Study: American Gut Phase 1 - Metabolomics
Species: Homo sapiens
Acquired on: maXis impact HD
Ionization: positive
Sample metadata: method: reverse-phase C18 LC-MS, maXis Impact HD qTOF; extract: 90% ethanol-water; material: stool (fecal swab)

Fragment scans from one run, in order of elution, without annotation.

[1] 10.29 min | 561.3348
125.067   4 | 165.085   4 | 183.066   10
191.138   5 | 202.895   5 | 249.150   5
282.890   3 | 311.322   4 | 324.389   7
332.989   6 | 457.271   4 | 462.187   4
469.325   3 | 473.269   4 | 494.278   4
514.374   4 | 515.321   23 | 520.253   4
554.546   3 | 558.363   3 | 558.449   7
559.385   100 | 559.507   11

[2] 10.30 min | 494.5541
87.042   47 | 158.967   49 | 159.991   51
187.033   49 | 232.791   34 | 239.147   51
242.271   87 | 281.783   45 | 283.260   57
298.345   36 | 308.193   34 | 319.804   40
439.812   40 | 448.982   43 | 467.176   100
489.807   60

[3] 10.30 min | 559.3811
88.041   3 | 101.095   6 | 165.087   5
175.129   3 | 196.090   5 | 212.049   4
224.063   5 | 255.159   3 | 263.230   3
275.105   5 | 323.221   4 | 327.238   5
359.127   3 | 371.245   4 | 391.191   3
514.376   3 | 515.314   9 | 515.350   4
516.337   9 | 519.276   3 | 548.251   4
556.356   6 | 556.404   7 | 557.342   3
557.393   13 | 557.428   7 | 559.384   100

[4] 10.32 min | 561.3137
150.180   2 | 170.119   4 | 254.282   3
266.285   3 | 282.282   3 | 309.328   3
323.179   3 | 326.279   3 | 369.223   3
390.958   3 | 457.281   5 | 466.206   3
471.332   3 | 473.267   3 | 492.270   3
493.223   3 | 496.977   3 | 513.100   3
515.325   6 | 516.319   4 | 519.260   5
522.240   3 | 558.813   3 | 559.224   4
559.312   4 | 559.384   55 | 559.513   19
561.322   100

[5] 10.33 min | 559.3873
87.041   11 | 88.030   6 | 90.976   5
103.081   4 | 147.114   4 | 163.074   6
165.091   4 | 177.121   4 | 221.110   6
221.807   5 | 242.289   4 | 315.142   4
337.226   6 | 369.221   4 | 372.102   4
411.274   6 | 415.240   4 | 490.948   5
515.316   4 | 516.295   4 | 519.262   14
525.865   7 | 536.363   4 | 556.365   9
556.875   4 | 557.442   6 | 557.494   4
559.380   100

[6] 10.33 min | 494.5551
87.043   69 | 242.279   87 | 246.809   54
298.916   46 | 368.803   56 | 377.196   54
410.977   67 | 424.819   46 | 435.070   67
437.203   100 | 450.972   54 | 453.341   59
454.330   44 | 457.325   56 | 461.296   69
489.276   51 | 489.808   85 | 490.802   51
492.328   69

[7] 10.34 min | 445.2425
149.021   4 | 232.893   3 | 233.171   4
234.233   3 | 277.076   4 | 371.275   3
376.941   4 | 399.227   9 | 427.345   3
429.362   4 | 431.357   3 | 443.253   3
443.297   12 | 443.331   30 | 445.242   100

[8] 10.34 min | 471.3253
133.101   6 | 187.033   4 | 226.952   5
228.229   6 | 248.897   4 | 281.226   4
337.233   6 | 349.196   6 | 404.187   5
425.284   5 | 427.297   5 | 428.998   4
450.954   5 | 452.385   3 | 468.278   5
468.354   4 | 468.417   9 | 468.539   5
469.287   7 | 469.318   7 | 469.410   4
471.327   100

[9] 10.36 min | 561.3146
210.897   6 | 282.279   5 | 357.180   7
411.269   9 | 427.358   6 | 457.275   7
458.267   5 | 474.267   4 | 483.288   6
493.215   6 | 515.324   11 | 515.466   4
516.323   6 | 517.308   6 | 519.262   11
521.247   4 | 523.024   5 | 557.668   8
558.383   6 | 558.414   6 | 558.490   6
559.296   4 | 559.384   100 | 559.521   42
559.808   7

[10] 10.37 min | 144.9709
121.964   100 | 122.968   2 | 123.961   3
131.960   51 | 132.960   1 | 133.958   2

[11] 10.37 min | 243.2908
85.100   100 | 106.949   10 | 107.966   10
124.087   7 | 127.147   9 | 225.110   13

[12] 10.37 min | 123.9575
121.965   100

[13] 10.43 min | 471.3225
85.098   6 | 165.091   4 | 195.132   3
241.159   4 | 270.316   4 | 280.262   4
281.139   3 | 303.185   3 | 399.072   3
424.945   5 | 427.214   4 | 443.281   3
467.920   3 | 468.420   4 | 468.545   4
468.895   4 | 468.980   3 | 469.268   3
469.301   4 | 469.423   3 | 469.536   4
471.325   100

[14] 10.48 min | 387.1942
163.104   3 | 199.982   8 | 283.154   4
299.155   4 | 301.124   6 | 319.909   4
329.219   5 | 341.187   20 | 344.975   7
368.954   5 | 384.805   5 | 385.255   47
385.295   22 | 385.358   5 | 387.198   100

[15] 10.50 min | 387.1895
106.046   7 | 238.897   10 | 283.147   7
304.983   10 | 340.844   8 | 341.139   9
341.190   72 | 365.124   11 | 381.440   7
385.202   9 | 385.255   100 | 385.315   9
